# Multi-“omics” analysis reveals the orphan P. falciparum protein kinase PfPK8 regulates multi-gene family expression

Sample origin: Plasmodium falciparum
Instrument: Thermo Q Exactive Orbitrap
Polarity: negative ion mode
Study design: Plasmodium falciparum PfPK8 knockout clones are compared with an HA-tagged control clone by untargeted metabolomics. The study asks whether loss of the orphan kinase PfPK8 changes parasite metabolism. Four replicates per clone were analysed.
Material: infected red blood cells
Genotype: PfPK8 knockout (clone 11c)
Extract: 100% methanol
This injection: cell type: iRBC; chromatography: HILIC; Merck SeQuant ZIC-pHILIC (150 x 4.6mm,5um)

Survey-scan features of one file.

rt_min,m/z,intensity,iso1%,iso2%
3.70,701.514,7.6e4,-,-
3.70,95.730,7.0e4,-,-
3.71,459.791,3.2e5,-,-
3.71,781.496,2.7e5,-,-
3.71,983.731,2.3e5,-,-
3.71,475.264,2.2e5,-,-
3.71,735.510,1.8e5,-,-
3.71,450.257,1.8e5,-,-
3.71,92.839,1.1e5,-,-
3.71,95.505,6.3e4,-,-
3.73,418.270,3.6e5,59,-
3.73,1008.735,1.6e5,-,-
3.73,773.385,1.2e5,-,-
3.73,89.835,8.0e4,-,-
3.73,86.171,7.9e4,-,-
3.73,1035.766,6.7e4,-,-
3.74,699.497,5.2e5,-,-
3.74,756.483,5.0e5,-,-
3.74,909.551,4.1e5,-,-
3.74,671.466,3.7e5,37,-
3.74,426.968,3.7e5,-,-
3.74,87.394,3.6e5,-,-
3.74,780.483,3.3e5,-,-
3.74,695.467,3.2e5,-,-
3.74,86.174,3.0e5,-,-
3.74,461.249,2.9e5,-,-
3.74,87.170,2.6e5,-,-
3.74,825.556,2.5e5,-,-
3.74,446.281,2.4e5,-,-
3.74,847.534,2.4e5,-,-
3.74,89.837,2.0e5,-,-
3.74,747.375,1.9e5,-,-
3.74,87.506,1.8e5,-,-
3.74,90.173,1.8e5,-,-
3.74,87.618,1.7e5,-,-
3.74,92.728,1.6e5,-,-
3.74,87.282,1.1e5,-,-
3.74,92.951,1.1e5,-,-
3.74,86.286,1.0e5,-,-
3.74,473.250,9.6e4,-,-
3.74,99.045,9.2e4,-,-
3.74,981.716,9.2e4,-,-
3.74,87.392,8.4e4,-,-
3.74,98.397,6.4e4,-,-
3.74,193.051,5.9e4,-,-
3.76,390.746,4.6e5,55,-
3.76,1011.764,3.9e5,77,23
3.76,90.061,3.8e5,-,-
3.76,1009.749,3.4e5,54,-
3.76,697.482,3.3e5,55,-
3.76,378.745,3.1e5,-,-
3.76,985.747,2.9e5,-,-
3.76,732.486,2.2e5,-,-
3.76,135.945,1.9e5,-,-
3.76,95.730,1.9e5,-,-
3.76,882.523,1.7e5,-,-
3.76,460.243,1.5e5,-,-
3.76,98.173,9.0e4,-,-
3.76,114.990,8.3e4,-,-
3.76,89.948,5.9e4,-,-
3.77,402.745,1.7e5,-,-
3.77,461.752,6.6e4,-,-
3.79,92.952,1.5e5,-,-
3.79,95.506,1.1e5,-,-
3.79,95.954,8.2e4,-,-
3.79,92.615,6.1e4,-,-
3.81,881.519,3.8e5,-,-
3.81,910.555,2.9e5,-,-
3.81,112.977,2.8e5,-,-
3.81,855.504,2.5e5,76,-
3.81,850.555,2.0e5,-,-
3.81,848.540,2.0e5,-,-
3.81,309.174,2.0e5,-,-
3.81,95.730,1.8e5,-,-
3.81,431.033,9.6e4,-,-
3.81,722.491,8.3e4,-,-
3.82,281.216,4.6e5,-,-
3.82,1007.733,2.0e5,-,-
3.82,339.327,1.9e5,-,-
3.82,298.283,1.8e5,-,-
3.82,645.451,9.8e4,-,-
3.82,449.250,9.0e4,-,-
3.84,327.233,5.1e5,-,-
3.84,91.022,4.2e5,-,-
3.84,723.497,1.7e5,-,-
3.84,1037.779,9.2e4,-,-
3.84,95.841,6.7e4,-,-
3.85,912.570,5.3e5,45,-
3.85,392.255,5.2e5,-,-
3.85,307.265,3.8e5,-,-
3.85,331.264,3.5e5,-,-
3.85,849.548,3.4e5,-,-
3.85,839.563,3.4e5,-,-
3.85,87.618,2.3e5,-,-
3.85,379.248,1.0e5,-,-
3.85,386.761,9.9e4,-,-
3.85,367.359,8.7e4,-,-
3.85,87.730,7.1e4,-,-
3.87,112.993,3.4e5,-,-
3.87,888.569,2.7e5,-,-
